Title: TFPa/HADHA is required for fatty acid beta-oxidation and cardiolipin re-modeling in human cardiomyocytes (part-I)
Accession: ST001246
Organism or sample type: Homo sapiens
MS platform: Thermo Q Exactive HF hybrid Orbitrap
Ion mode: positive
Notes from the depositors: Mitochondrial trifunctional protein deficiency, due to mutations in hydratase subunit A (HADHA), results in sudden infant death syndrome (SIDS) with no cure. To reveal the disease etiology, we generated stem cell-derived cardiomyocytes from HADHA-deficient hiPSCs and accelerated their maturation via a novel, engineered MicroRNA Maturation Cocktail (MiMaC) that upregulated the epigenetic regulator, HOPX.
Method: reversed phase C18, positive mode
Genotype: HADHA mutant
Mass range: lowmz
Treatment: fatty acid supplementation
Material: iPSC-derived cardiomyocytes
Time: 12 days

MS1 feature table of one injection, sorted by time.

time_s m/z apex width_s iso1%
377 804.6351 2.4e5 6 47
377 639.5737 4.5e5 4 -
378 325.2204 4.7e5 6 -
378 820.6190 3.2e5 3 -
378 618.5817 3.2e5 4 49
378 435.3217 2.4e5 3 -
378 302.1444 4.9e5 5 -
378 323.1966 2.6e5 5 -
378 602.5218 2.5e5 5 -
379 794.6038 1.1e6 5 39
379 664.5902 7.9e5 4 60
379 214.1007 6.6e5 8 -
379 712.5877 3.5e5 6 54
379 720.6498 3.3e5 3 48
379 888.6447 2.9e5 4 64
379 829.6802 2.5e5 4 -
379 414.2697 2.3e5 4 -
379 663.5673 5.5e5 4 -
379 188.0547 4.6e5 19 -
379 657.4853 4.3e5 3 42
379 706.6350 3.4e5 3 61
379 691.5271 2.8e5 4 -
379 619.5294 2.5e5 5 49
379 601.5185 5.6e5 4 -
379 812.6997 2.8e5 4 -
380 770.6034 2.0e6 4 47
380 152.0473 2.6e5 17 -
380 214.0739 4.7e5 2 -
381 139.1230 3.5e5 15 -
381 810.6379 2.1e5 4 -
381 799.6725 1.1e6 4 -
381 862.6295 1.1e6 7 -
381 848.6530 6.8e5 5 62
381 187.1519 6.3e5 5 -
381 187.1573 4.2e5 4 -
381 780.6562 3.4e5 3 -
381 187.4028 2.9e5 5 -
381 788.6709 2.2e5 5 -
382 163.1328 3.1e6 59 -
382 783.6012 2.3e6 4 -
382 166.0975 3.2e5 17 -
382 803.6663 2.5e5 3 -
383 210.4091 2.2e5 5 -
383 1134.7875 1.3e6 4 64
383 195.1439 9.0e5 4 -
383 863.6331 6.2e5 7 42
383 195.1497 5.7e5 4 -
383 195.3948 4.7e5 4 -
383 210.1581 4.6e5 4 -
383 784.6055 3.8e5 3 -
383 644.5977 3.3e5 5 56
383 195.4003 2.7e5 4 -
383 210.1643 2.3e5 4 -
383 642.5451 2.1e5 4 -
383 393.2904 3.7e5 26 -
383 447.3470 2.3e5 15 -
383 371.3153 2.3e5 3 -
384 1156.7691 1.2e6 5 68
384 806.6060 7.2e5 5 45
384 1108.7715 6.5e5 4 70
384 582.5822 3.4e5 4 -
384 565.5666 3.4e5 5 29
385 1130.7535 1.2e6 4 72
385 776.5567 1.1e6 4 47
385 568.5663 9.3e5 4 40
385 824.5544 5.8e5 8 50
385 258.0975 3.1e5 10 -
385 798.5387 2.4e5 3 -
386 796.6193 9.2e5 5 48
386 768.5897 5.1e5 5 47
386 279.1450 2.7e5 8 -
386 665.5896 2.5e5 5 -
386 130.1613 4.4e5 15 -
386 692.5269 3.2e5 5 -
386 657.4856 3.0e5 4 42
386 598.5402 2.5e5 4 43
386 720.6502 2.5e5 4 -
386 641.5115 3.0e6 4 44
386 352.2483 6.5e5 18 -
386 691.5274 4.4e5 4 -
386 371.2404 3.0e5 6 14
387 850.6688 1.1e6 6 -
387 413.2661 1.1e6 6 29
387 646.6133 3.7e5 4 56
387 686.6062 3.3e5 3 41
387 435.3218 2.6e5 6 -
387 279.1771 2.5e5 15 -
387 603.4959 2.4e5 3 48
387 478.3890 2.0e6 18 36
387 325.2204 5.2e5 9 -
387 265.1435 2.5e5 19 -
387 464.3733 2.3e5 6 24
388 131.1623 2.3e6 3 -
388 436.3419 7.9e5 7 31
388 664.5846 5.4e5 7 -
388 380.2794 1.8e6 18 27
388 492.4044 6.7e5 17 41
388 748.5230 3.6e5 4 42
389 324.2168 2.8e6 8 -
389 667.5273 2.4e6 4 47
